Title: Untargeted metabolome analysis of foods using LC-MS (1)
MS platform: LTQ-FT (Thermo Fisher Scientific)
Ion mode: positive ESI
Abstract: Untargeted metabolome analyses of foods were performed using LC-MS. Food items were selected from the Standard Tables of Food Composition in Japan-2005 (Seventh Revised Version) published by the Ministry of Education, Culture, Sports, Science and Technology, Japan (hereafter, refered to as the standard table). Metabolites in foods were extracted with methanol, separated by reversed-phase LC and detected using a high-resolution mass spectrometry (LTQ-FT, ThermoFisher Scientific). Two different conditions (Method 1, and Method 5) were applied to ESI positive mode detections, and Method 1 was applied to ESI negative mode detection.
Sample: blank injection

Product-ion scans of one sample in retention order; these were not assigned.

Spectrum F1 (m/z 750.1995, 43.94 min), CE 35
strong (>30%): 486.1990 606.1417 620.1852 621.8443 635.9026 713.2654 720.4423 731.6766
medium (5-30%): 472.1645 724.3707

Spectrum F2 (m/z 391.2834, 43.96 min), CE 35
strong (>30%): 148.9073 149.9201 167.9260 260.7726 374.4344
medium (5-30%): 166.9856 195.2044 219.2325 234.1551 280.2650 295.3505 311.3746 325.1995 333.0369 343.1074 357.4194 375.1823

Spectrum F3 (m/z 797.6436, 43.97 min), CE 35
strong (>30%): 724.5515 762.2675 767.6403
medium (5-30%): 351.3514 580.9998 753.6233

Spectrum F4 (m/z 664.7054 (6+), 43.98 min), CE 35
strong (>30%): 613.5193 1860.7399 1910.2566 1929.4752 1967.4901 1986.5959 1994.9261 1998.2903
medium (5-30%): 460.9424 749.0179 920.5972 1903.0201 1908.3090 1914.1505 1938.3787 1951.1803 1979.3478 1981.4026

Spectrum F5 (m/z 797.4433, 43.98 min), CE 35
strong (>30%): 254.1423 719.8900 766.7618
medium (5-30%): 464.7833 646.1574 753.3753 780.1301

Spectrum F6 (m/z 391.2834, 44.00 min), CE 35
strong (>30%): 148.9182 149.9892 279.0534 280.0479 371.3274
medium (5-30%): 167.0028 167.8918 247.0659 260.1337 289.2296 325.2452 328.8126 338.7720 343.0307 347.2372 374.1017
weak (<5%): 165.2141 179.1231

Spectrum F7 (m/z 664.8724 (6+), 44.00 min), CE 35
strong (>30%): 1935.8971
medium (5-30%): 749.0217 1824.5760 1951.0779 1962.0114 1964.3240 1971.2328 1975.6418 1993.4054 1997.4031 1998.0520 1998.9535
weak (<5%): 599.4440 613.6459 1953.3617 1956.9576 1969.5741 1989.7274

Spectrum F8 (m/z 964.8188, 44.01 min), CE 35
strong (>30%): 884.8801 935.4670 954.1729
medium (5-30%): 558.6414 781.3265
weak (<5%): 536.2208

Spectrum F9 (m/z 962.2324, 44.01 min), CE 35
strong (>30%): 916.5128 927.1167
medium (5-30%): 564.4131 601.5210

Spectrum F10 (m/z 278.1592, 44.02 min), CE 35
strong (>30%): 236.0549 242.8107 260.0518
medium (5-30%): 110.0259 137.0107 137.9976 139.0131 140.8434 198.7652 204.0280 207.1195 215.0319 217.9508 228.9585 232.9741 237.0466 247.0244 260.8867

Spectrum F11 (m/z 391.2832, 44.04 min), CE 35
strong (>30%): 149.0909 150.0368 166.9821 279.7837 373.8227
medium (5-30%): 133.1258 167.8473 193.1031 262.0416 292.3071 319.1275 321.2433 345.8905 347.2592 361.2912 375.0547 382.7006
weak (<5%): 348.3312

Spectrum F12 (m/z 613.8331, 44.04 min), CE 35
strong (>30%): 506.5550

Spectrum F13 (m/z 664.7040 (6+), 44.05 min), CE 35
strong (>30%): 1992.7367 1996.5155 1998.1329 1999.5404
medium (5-30%): 579.4186 613.6270 748.7184 767.1126 916.2990 1896.8910 1913.1117 1927.0756 1932.3992 1959.8885 1965.4442 1987.4427 1988.6954 1991.8729

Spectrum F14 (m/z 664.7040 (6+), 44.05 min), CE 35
strong (>30%): 1976.6437 1977.5677
medium (5-30%): 593.7759 599.5627 613.6664 749.0938 766.9463 915.9761 920.5153 1814.2094 1876.1814 1946.4327 1947.2584 1966.9738 1972.6105 1984.5613 1995.7120 1997.2816

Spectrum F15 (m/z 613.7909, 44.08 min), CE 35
strong (>30%): 455.2092 473.1196 550.3189 595.0601 596.1387
medium (5-30%): 177.1207 399.0369 426.8178 487.0536 554.0786 568.1146 581.4925 592.0325

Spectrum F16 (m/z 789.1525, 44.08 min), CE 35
strong (>30%): 280.1753 597.3762 729.0062

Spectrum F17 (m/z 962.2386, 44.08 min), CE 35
strong (>30%): 911.8431 941.1354 944.2870
medium (5-30%): 881.5958

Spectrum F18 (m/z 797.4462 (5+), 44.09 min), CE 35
strong (>30%): 1967.5524 1970.9169 1973.3313 1993.4099 1997.5543
medium (5-30%): 766.7329 920.4774 998.4988 1833.9357 1908.0842 1941.0609 1947.1122 1950.1257 1974.9391 1976.9010 1981.0126 1984.2889 1988.5012

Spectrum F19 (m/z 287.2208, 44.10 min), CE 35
strong (>30%): 175.0582 222.7451 225.0437 245.2912 269.0578
medium (5-30%): 81.0241 110.8406 165.1375 172.0377 183.0143 199.1758 211.2603 243.9543 246.0559 247.1563

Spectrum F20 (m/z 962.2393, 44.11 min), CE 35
strong (>30%): 453.8179 861.5825 925.8647 954.2546
medium (5-30%): 620.8752 648.9178

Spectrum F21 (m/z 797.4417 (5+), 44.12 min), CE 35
strong (>30%): 1966.7115 1981.4078 1995.8274 1998.7694
medium (5-30%): 766.8387 1021.9300 1906.2493 1923.4325 1926.1088 1929.5844 1932.8900 1947.4718 1955.7933 1960.3058 1962.3088 1966.0618 1982.7648 1986.0194

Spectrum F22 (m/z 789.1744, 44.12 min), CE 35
strong (>30%): 728.1291 767.0681
medium (5-30%): 742.9781 770.6332

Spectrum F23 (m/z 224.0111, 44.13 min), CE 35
strong (>30%): 182.8808 207.0558
medium (5-30%): 200.7782 208.2281
weak (<5%): 166.0600 178.0693

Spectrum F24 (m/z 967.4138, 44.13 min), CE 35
strong (>30%): 816.4719 857.4719 878.2102
medium (5-30%): 786.3828 932.2828

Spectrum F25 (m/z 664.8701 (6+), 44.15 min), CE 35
strong (>30%): 1918.3483 1995.7194
medium (5-30%): 599.3259 613.6707 748.8280 766.9996 965.1508 1841.0377 1903.9501 1909.2776 1919.1876 1931.2465 1933.4319 1959.0968 1973.5961 1985.3342 1986.1300 1993.1654

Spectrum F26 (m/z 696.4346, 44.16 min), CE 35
strong (>30%): 441.0951 679.3031
medium (5-30%): 307.0237 615.8033 650.4544
weak (<5%): 490.4540

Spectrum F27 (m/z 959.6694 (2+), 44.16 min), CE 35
strong (>30%): 1887.7528
medium (5-30%): 1833.3490 1862.2566 1908.6534 1916.6598 1919.5676
weak (<5%): 1108.4628 1764.3186 1822.8171 1827.8684 1885.7616 1917.2659

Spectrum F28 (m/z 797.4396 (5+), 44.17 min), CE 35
strong (>30%): 1947.7535 1959.5487 1993.4064 1995.4166 1997.7738 1999.9259
medium (5-30%): 766.7075 920.5320 965.1439 1921.2579 1955.4353 1965.9237 1970.3751 1976.3068 1977.1320 1981.5321 1984.2786 1987.0242

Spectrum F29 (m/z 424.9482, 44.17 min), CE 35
strong (>30%): 389.1261 406.6925 407.4303 409.9718
medium (5-30%): 232.8837 249.2447 255.1763 266.1750 287.0333 291.2982 337.1385 339.2814 342.9297 353.2797 384.2945 392.7757 402.0986

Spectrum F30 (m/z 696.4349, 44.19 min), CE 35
strong (>30%): 679.2999
medium (5-30%): 485.1732 635.3482
weak (<5%): 221.0681 264.9622 308.9985 445.2842 647.3226

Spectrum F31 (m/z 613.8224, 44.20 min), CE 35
strong (>30%): 415.3773 455.4509 528.1860 596.2679 599.2024
medium (5-30%): 288.0892 315.1704 341.0950 356.6520 371.9769 397.3030 426.0371 439.3903 506.9513 577.0356 595.3568

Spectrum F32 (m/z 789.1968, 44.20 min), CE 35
strong (>30%): 659.8942 725.5583 769.0735 771.9456

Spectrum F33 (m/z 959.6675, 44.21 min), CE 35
strong (>30%): 696.8937 838.7238 895.4378 922.9504 941.8908
medium (5-30%): 408.4255 813.8485 897.8717 902.5067 939.2166

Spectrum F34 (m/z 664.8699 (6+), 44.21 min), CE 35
strong (>30%): 1942.6794 1959.5526 1999.4501
medium (5-30%): 599.4083 687.4638 1950.2390 1955.2955 1963.5673 1977.5017 1980.3948 1995.3988
weak (<5%): 573.9961 1941.0319 1965.3221 1981.5789 1984.2546 1990.0157 1997.9122

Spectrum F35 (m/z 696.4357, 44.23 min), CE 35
strong (>30%): 679.4202
medium (5-30%): 397.3440 441.2150 635.5690 660.5260
weak (<5%): 591.6218 592.2888 665.8723

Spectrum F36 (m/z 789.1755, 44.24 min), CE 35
strong (>30%): 634.7893

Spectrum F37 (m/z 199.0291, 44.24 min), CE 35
strong (>30%): 157.8602 180.9857
medium (5-30%): 68.9937 80.9754 83.0893 93.1196 95.9262 96.9371 106.9470 110.8891 114.0114 120.9706 125.0122 135.0250 171.1845
weak (<5%): 94.9782 100.0735 156.2029

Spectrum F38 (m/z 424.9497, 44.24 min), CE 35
strong (>30%): 322.9391 406.4707 407.3060
medium (5-30%): 146.8119 158.9364 224.9075 227.0629 229.1932 230.7417 267.1969 268.9397 275.0547 279.1133 341.3334 381.0048 383.0740 389.3143 416.4050

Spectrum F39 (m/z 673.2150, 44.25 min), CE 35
strong (>30%): 635.4471 655.3194 665.9337
medium (5-30%): 502.1622 591.3329 597.9934 609.2327 619.8837

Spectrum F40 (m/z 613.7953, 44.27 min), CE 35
strong (>30%): 299.2729 579.1182 595.9607 602.5727
medium (5-30%): 283.2474 354.3918 451.0512 455.2801 481.3003 482.9413 527.6152 577.2617 594.8218

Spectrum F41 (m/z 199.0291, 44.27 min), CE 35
strong (>30%): 157.9171 180.9742
medium (5-30%): 81.0436 83.0021 86.0041 97.0020 107.0027 111.0229 120.9908 124.9661 128.0469
weak (<5%): 66.8826 78.9344 108.0570 109.1110 123.1076 135.1408 142.1762

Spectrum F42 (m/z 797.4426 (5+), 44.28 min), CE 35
strong (>30%): 1934.7477 1971.5280 1992.8207
medium (5-30%): 767.0330 1812.4010 1815.5139 1818.4319 1892.1315 1903.3396 1919.5624 1950.2776 1953.7917 1956.4391 1966.8788 1974.5077 1978.1848 1988.6705 1995.5961

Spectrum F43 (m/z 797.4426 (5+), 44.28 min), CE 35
strong (>30%): 1925.0885 1931.5729 1932.5739 1998.7557
medium (5-30%): 748.8430 1786.3621 1859.1466 1958.6355 1962.1263 1963.5309 1970.4425 1975.1486 1983.9269 1987.0494 1988.5676 1992.2159 1994.2035 1995.9915

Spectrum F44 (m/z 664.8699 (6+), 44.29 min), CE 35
strong (>30%): 613.7696 724.0396 749.0373 1929.6083 1939.4762 1983.1923 1994.9962
medium (5-30%): 767.1351 916.5505 920.5484 965.4333 1886.4963 1888.6796 1954.6218 1985.4460 1989.4895 1990.1803 1992.7087

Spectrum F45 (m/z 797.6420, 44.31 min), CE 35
strong (>30%): 749.0374 754.0364 766.3697 767.0389
medium (5-30%): 461.3039 496.4354 546.2828 650.8788 676.2603 677.0972 680.1166 717.9959 724.4925 727.8732 741.9506 750.8865 761.6660
weak (<5%): 682.9816

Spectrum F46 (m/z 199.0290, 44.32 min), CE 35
strong (>30%): 157.9579 180.9689
medium (5-30%): 68.8969 83.0733 92.9358 96.8663 100.1181 107.0930 111.0830 129.1018 163.1037
weak (<5%): 71.9906 85.1076 114.1371 120.8764 122.1113 152.9651 171.1105

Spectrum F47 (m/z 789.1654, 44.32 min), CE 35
strong (>30%): 721.8976 730.3666 769.9869
medium (5-30%): 291.0468 399.8410

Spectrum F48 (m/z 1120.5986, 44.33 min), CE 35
strong (>30%): 756.0978 878.1333 990.2383 1039.5697
medium (5-30%): 325.1854 632.5221

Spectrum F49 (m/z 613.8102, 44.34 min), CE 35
strong (>30%): 255.0622 540.4927 583.5396 586.6615 595.7147
medium (5-30%): 175.1908 220.2244 229.7825 272.1027 309.2991 551.3986 572.2872 596.5046

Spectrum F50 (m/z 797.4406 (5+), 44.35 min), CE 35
strong (>30%): 1905.1840 1949.9602 1963.6466 1997.6073
medium (5-30%): 749.0401 766.4949 965.5301 1021.8406 1888.2076 1923.4657 1950.6586 1961.2196 1962.2108 1967.4491 1969.0886 1991.5247 1994.4342 1998.8357

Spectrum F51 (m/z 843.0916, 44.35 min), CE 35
strong (>30%): 613.4886 628.2921
medium (5-30%): 762.2396

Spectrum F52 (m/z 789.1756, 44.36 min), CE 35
strong (>30%): 668.9964 709.1247 733.1490 744.4633 753.4442 770.7819
medium (5-30%): 647.0760 743.2126 769.7950 772.0879

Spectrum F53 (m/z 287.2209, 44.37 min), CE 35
strong (>30%): 269.0697
medium (5-30%): 145.0026 155.0782 158.8231 174.9640 186.9078 224.9987 227.1764 229.1067 241.1458 245.8427 251.2666 252.2903 253.2879 258.9899 264.2283 270.1683 274.0123

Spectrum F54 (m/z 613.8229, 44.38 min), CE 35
strong (>30%): 262.2484 265.1466 295.0415 330.2621 474.4041 572.6689 592.8456 595.1338 596.2897
medium (5-30%): 268.1034 357.3517 377.9656 397.0820 455.2969 538.2440 554.5427 567.3125 571.8823

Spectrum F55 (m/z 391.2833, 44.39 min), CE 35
strong (>30%): 148.9988 150.1051 166.9663 279.0997 279.8754
medium (5-30%): 113.0341 135.0981 168.0413 234.0847 256.8981 277.0833 311.1186 312.7413 325.0878 345.9649 356.7976 374.1679 375.1332

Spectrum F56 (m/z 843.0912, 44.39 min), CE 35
strong (>30%): 704.1356
medium (5-30%): 597.4061 825.8503

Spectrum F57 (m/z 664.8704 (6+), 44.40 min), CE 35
strong (>30%): 1997.9552
medium (5-30%): 460.8726 579.4924 599.4123 613.6567 687.5182 724.0035 748.9952 767.2603 920.6136 1839.8046 1888.9220 1945.6985 1955.2687 1956.7343 1992.1742
weak (<5%): 1969.1202 1972.4006

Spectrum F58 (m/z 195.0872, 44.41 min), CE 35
strong (>30%): 138.0755
medium (5-30%): 88.8656 132.9341 135.0619 151.0149 153.8073 177.1155
weak (<5%): 106.9458

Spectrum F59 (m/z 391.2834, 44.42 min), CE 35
strong (>30%): 148.9601 150.0075 166.9893 279.8539 374.3155
medium (5-30%): 167.8928 226.8167 261.1582 278.9053 325.1177 341.1003 348.4186 375.2469 382.6527
weak (<5%): 329.1569 352.9815 357.2310 360.7257

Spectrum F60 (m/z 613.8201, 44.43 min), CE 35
strong (>30%): 354.8674 455.1962 496.0488
medium (5-30%): 596.2928

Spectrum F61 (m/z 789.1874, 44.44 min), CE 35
strong (>30%): 734.8914 746.9222 771.2740 775.3921
medium (5-30%): 458.0627

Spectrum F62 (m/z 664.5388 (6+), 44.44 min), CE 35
strong (>30%): 1997.0350
medium (5-30%): 599.5092 1956.0276 1962.4044 1976.8939 1978.4935 1981.5359 1983.5282 1998.3754
weak (<5%): 749.2011 766.5014 965.6596 1943.3689 1946.7084 1964.9529 1970.4242 1992.9344 1999.7816

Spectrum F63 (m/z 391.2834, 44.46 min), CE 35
strong (>30%): 149.0384 150.1240 167.0289 280.0849 374.4314
medium (5-30%): 170.7998 261.0626 261.7105 278.9730 329.1982 351.3625 357.1982

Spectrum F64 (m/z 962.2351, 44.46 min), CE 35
strong (>30%): 771.6351 944.9258

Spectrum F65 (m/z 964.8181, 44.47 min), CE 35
strong (>30%): 832.9367 834.3099 894.4178 919.8946 946.5730
medium (5-30%): 341.0225 964.8039

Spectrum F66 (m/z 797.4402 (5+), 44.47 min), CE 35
strong (>30%): 749.1505 1949.5403 1976.3031 1977.9440 1981.2644 1997.0219
medium (5-30%): 766.7136 920.5334 965.1790 1022.1226 1867.9950 1906.3776 1934.4010 1942.2179 1963.2906 1963.9587 1985.0385 1992.1389

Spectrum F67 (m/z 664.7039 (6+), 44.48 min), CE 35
strong (>30%): 1987.7184
medium (5-30%): 1927.1932 1999.4724
weak (<5%): 749.1666 1865.2528 1877.0426 1883.9885 1936.3582 1947.2316 1958.5426 1969.4471 1978.0808 1993.9423

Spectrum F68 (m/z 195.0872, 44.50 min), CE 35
strong (>30%): 137.9643
medium (5-30%): 133.0691 149.0988 151.1268 153.8663 177.0721
weak (<5%): 98.8850 106.8896 135.0990 153.0463 163.0186 180.2256

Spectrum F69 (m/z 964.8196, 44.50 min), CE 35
strong (>30%): 318.7117 473.4070 804.3466 875.7280 932.8880 941.5866

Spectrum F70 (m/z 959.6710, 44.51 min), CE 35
strong (>30%): 858.8026 929.4293 941.2213
medium (5-30%): 615.0626

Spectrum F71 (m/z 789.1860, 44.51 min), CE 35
strong (>30%): 650.3085 667.8251

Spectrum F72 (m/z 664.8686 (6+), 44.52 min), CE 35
strong (>30%): 613.7260 766.7632 1922.2802 1965.7346 1979.9089 1998.3236
medium (5-30%): 599.4156 647.2510 724.2141 749.3730 767.5212 916.4149 920.6091 1958.8489 1969.8361 1970.8126 1983.1498 1989.9716

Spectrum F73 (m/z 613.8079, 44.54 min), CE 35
strong (>30%): 297.2920 455.0284 572.0964 595.3615
medium (5-30%): 554.7115 578.2259 596.0825

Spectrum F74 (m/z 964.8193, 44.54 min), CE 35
strong (>30%): 312.0037 367.9705 733.8450 944.0279 944.9506 945.8989
medium (5-30%): 916.2234
